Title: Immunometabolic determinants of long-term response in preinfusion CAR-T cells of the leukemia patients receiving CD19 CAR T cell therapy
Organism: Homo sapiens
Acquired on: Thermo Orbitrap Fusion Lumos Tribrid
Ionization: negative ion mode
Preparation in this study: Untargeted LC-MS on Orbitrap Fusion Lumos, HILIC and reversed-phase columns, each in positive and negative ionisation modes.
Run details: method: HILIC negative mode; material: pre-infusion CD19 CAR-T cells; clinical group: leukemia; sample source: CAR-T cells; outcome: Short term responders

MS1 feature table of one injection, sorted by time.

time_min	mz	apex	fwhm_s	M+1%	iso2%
0.60	268.9421	5.8e4	31	-	-
0.60	372.9718	5.0e4	45	-	-
0.60	156.9908	3.2e4	28	-	-
0.61	127.0036	3.2e4	5	-	-
0.62	280.9523	3.0e5	5	-	-
0.62	111.0200	2.4e5	4	-	-
0.62	202.0472	1.1e5	6	-	-
0.62	138.9408	1.0e5	47	-	-
0.62	186.9335	9.8e4	45	-	-
0.62	98.9490	9.5e4	15	-	-
0.62	74.7356	7.2e4	3	-	-
0.62	89.8136	6.7e4	3	-	-
0.62	74.7370	5.8e4	3	-	-
0.62	79.9573	5.7e4	3	-	-
0.62	199.1346	5.4e4	53	-	-
0.62	200.9121	3.2e4	37	-	-
0.62	291.1996	3.0e4	20	-	-
0.63	202.0963	2.8e5	3	-	-
0.63	202.4736	2.2e5	2	-	-
0.63	201.6833	1.3e5	5	-	-
0.63	202.0421	1.1e5	4	-	-
0.63	202.1085	8.1e4	4	-	-
0.63	202.1120	7.9e4	3	-	-
0.63	178.2923	6.5e4	3	-	-
0.63	136.9422	6.3e4	48	-	-
0.63	253.0833	6.2e4	3	-	-
0.63	183.1026	4.8e4	52	-	-
0.63	215.8767	4.7e4	15	-	-
0.63	211.0978	3.3e4	38	-	-
0.63	213.0773	3.1e4	15	-	-
0.64	105.9605	8.6e4	3	-	-
0.65	100.9461	1.3e5	3	-	-
0.66	94.9807	3.1e5	4	-	-
0.66	111.0200	2.3e5	5	-	-
0.66	210.9994	6.5e4	40	-	-
0.67	139.9381	3.1e5	59	-	-
0.67	109.9421	2.8e5	59	-	-
0.67	135.9389	3.6e4	3	-	-
0.68	116.9240	5.4e4	18	-	-
0.68	136.0404	5.2e4	8	-	-
0.68	94.0047	5.1e4	4	-	-
0.69	288.0089	1.1e5	18	-	-
0.69	193.8804	4.6e4	25	-	-
0.69	229.1440	3.3e4	46	-	-
0.70	112.9890	1.6e5	6	-	-
0.70	158.9454	1.0e5	3	-	-
0.70	112.9902	7.3e4	15	-	-
0.70	135.9497	7.2e4	3	-	-
0.70	158.9469	6.4e4	8	-	-
0.70	135.9511	5.2e4	8	-	-
0.70	116.9250	4.3e4	10	-	-
0.70	127.0037	3.3e4	15	-	-
0.71	249.0226	1.7e5	3	-	-
0.71	159.1025	3.3e4	50	-	-
0.72	138.9439	6.8e4	46	-	-
0.73	264.9400	5.7e4	51	-	-
0.73	195.8756	3.2e4	30	-	-
0.74	94.9807	3.3e5	8	-	-
0.74	202.0458	9.4e4	4	-	-
0.74	224.0565	7.6e4	3	-	-
0.74	244.9758	6.6e4	46	-	-
0.74	89.8136	4.8e4	7	-	-
0.74	224.0930	3.2e4	6	-	-
0.75	111.0200	2.4e5	4	-	-
0.75	155.8657	4.2e4	9	-	-
0.75	116.0098	4.1e4	5	-	-
0.76	201.6832	1.1e5	4	-	-
0.76	112.9817	4.5e4	10	-	-
0.77	421.2264	1.3e5	2	-	-
0.77	321.2104	8.7e4	3	-	-
0.77	349.2418	4.6e4	2	-	-
0.77	187.8614	3.9e4	37	-	-
0.78	202.0581	2.2e5	5	-	-
0.78	307.1947	8.0e4	3	-	-
0.78	337.2054	9.1e4	3	-	-
0.78	293.0027	3.0e4	27	-	-
0.79	279.1633	1.8e5	3	-	-
0.79	187.0071	1.3e5	3	-	-
0.79	323.1897	5.1e4	3	-	-
0.79	194.9890	3.4e4	9	-	-
0.80	309.1739	2.6e5	3	13	-
0.80	212.9789	8.7e4	3	-	-
0.81	465.3045	2.5e5	3	35	-
0.81	168.9893	1.7e5	3	-	-
0.81	287.9792	9.7e4	5	-	-
0.81	195.8109	4.0e4	7	-	-
0.82	717.2758	4.8e4	2	82	-
0.82	381.2315	3.8e4	6	-	-
0.83	400.1222	1.9e5	9	-	-
0.83	399.6254	1.7e5	9	-	-
0.83	698.2876	1.1e5	6	34	-
0.83	255.8220	9.8e4	7	-	-
0.83	112.9915	6.3e4	8	-	-
0.83	89.8135	4.3e4	4	-	-
0.83	268.9631	4.3e4	40	-	-
0.83	173.1184	3.9e4	53	-	-
0.83	672.2729	3.1e4	5	-	-
0.84	114.0196	2.0e5	5	-	-
0.84	146.9084	1.8e5	11	-	-
0.84	485.0689	1.6e5	3	27	-
0.84	426.9680	9.8e4	4	-	-
0.84	353.2004	9.4e4	4	-	-
0.84	116.0099	5.6e4	9	-	-
0.84	202.0374	4.9e4	5	-	-
0.84	167.8365	3.7e4	6	-	-
0.84	149.9051	3.2e4	8	-	-
0.85	103.9568	7.6e4	11	-	-
0.85	197.8083	6.7e4	6	-	-
0.85	228.9805	5.6e4	53	-	-
0.85	298.9345	4.3e4	3	-	-
0.85	133.0020	3.6e4	11	-	-
0.86	182.9886	3.4e5	60	-	-
0.86	399.1237	3.4e5	11	-	-
0.86	165.0408	3.3e5	4	-	-
0.86	257.8190	1.1e5	13	-	-
0.86	671.2692	1.0e5	6	-	-
0.86	443.2473	1.0e5	3	-	-
0.86	637.1749	9.1e4	3	-	-
0.86	583.1875	8.3e4	3	-	-
0.86	148.9066	8.0e4	18	-	-
0.86	213.1493	7.3e4	53	-	-
0.86	149.0096	6.4e4	4	-	-
0.86	640.1500	4.5e4	3	-	-
0.86	447.0641	4.1e4	3	-	-
0.86	259.8161	4.0e4	9	-	-
0.86	288.9757	3.4e4	45	-	-
0.86	213.1137	3.2e4	11	-	-
0.86	166.0406	3.2e4	3	-	-
0.86	352.2133	3.1e4	7	-	-
0.86	243.0065	3.1e4	11	-	-
0.86	227.1647	3.0e4	15	-	-
0.87	405.2647	2.4e5	3	26	-
0.87	655.4224	7.7e4	3	46	-
0.87	225.0074	7.0e4	4	-	-
0.87	311.9747	6.3e4	3	-	-
0.87	217.0117	4.2e4	31	-	-
0.87	671.4186	3.9e4	3	-	-
0.87	288.0183	3.5e4	9	-	-
0.87	329.0468	5.1e4	3	-	-
0.87	74.9907	3.4e4	2	-	-
0.87	241.1442	3.0e4	48	-	-
0.87	156.9907	3.0e4	6	-	-
0.88	94.9807	3.2e5	12	-	-
0.88	369.0509	3.1e5	3	-	-
0.88	146.9660	2.4e5	3	-	-
0.88	297.0471	2.0e5	4	-	-
0.88	91.0221	1.9e5	3	-	-
0.88	341.9660	1.3e5	7	-	-
0.88	202.4758	1.1e5	10	-	-
0.88	93.0013	7.9e4	3	-	-
0.88	373.0452	7.5e4	3	-	-
0.88	236.9530	4.3e4	2	-	-
0.88	656.1445	4.1e4	2	-	-
0.88	142.0411	4.0e4	32	-	-
0.88	201.9865	3.9e4	6	-	-
0.88	208.9837	3.9e4	52	-	-
0.88	119.9470	3.3e4	3	-	-
0.89	194.9061	2.5e5	3	-	-
0.89	227.9730	1.4e5	262	-	-
0.89	265.0747	1.2e5	52	-	-
0.89	136.8917	1.2e5	4	-	-
0.89	202.0464	1.2e5	2	-	-
0.89	288.0130	1.1e5	56	-	-
0.89	215.0145	9.8e4	53	-	-
0.89	299.0263	6.2e4	5	-	-
0.89	211.1339	6.1e4	3	-	-
0.89	215.0923	6.1e4	33	-	-
0.89	653.1703	5.6e4	3	-	-
0.89	222.1576	4.7e4	5	-	-
0.89	235.1210	4.4e4	6	-	-
0.90	241.0564	2.8e5	2	-	-
0.90	224.0279	2.5e5	2	-	-
0.90	118.9269	2.2e5	8	-	-
0.90	225.0252	2.0e5	3	-	-
0.90	91.0302	1.7e5	26	-	-
0.90	301.1660	1.5e5	2	-	-
0.90	267.0904	7.9e4	50	-	-
0.90	395.2442	6.9e4	3	-	-
0.90	178.2906	5.6e4	2	-	-
0.90	445.3535	4.5e4	2	-	-
0.91	154.9475	3.1e5	4	-	-
0.91	173.9576	1.1e5	4	-	-
0.91	174.9547	7.3e4	8	-	-
0.92	112.0153	2.5e5	7	-	-
0.92	261.1261	2.0e5	6	-	-
0.92	526.2605	1.3e5	4	-	-
0.92	387.3271	1.3e5	4	-	-
0.92	415.3069	9.3e4	2	-	-
0.92	147.0119	5.5e4	3	-	-
0.92	105.9550	4.3e4	8	-	-
0.93	498.2295	3.1e5	6	-	-
0.93	391.3585	2.8e5	5	28	-
0.93	361.3115	2.5e5	4	-	-
0.93	385.3114	2.1e5	4	-	-
0.93	355.2644	1.9e5	4	-	-
0.93	403.3065	1.3e5	4	-	-
0.93	351.3272	1.2e5	4	-	-
0.93	131.0350	1.2e5	76	-	-
0.93	319.2649	1.2e5	3	-	-
0.93	400.6233	1.1e5	9	-	-
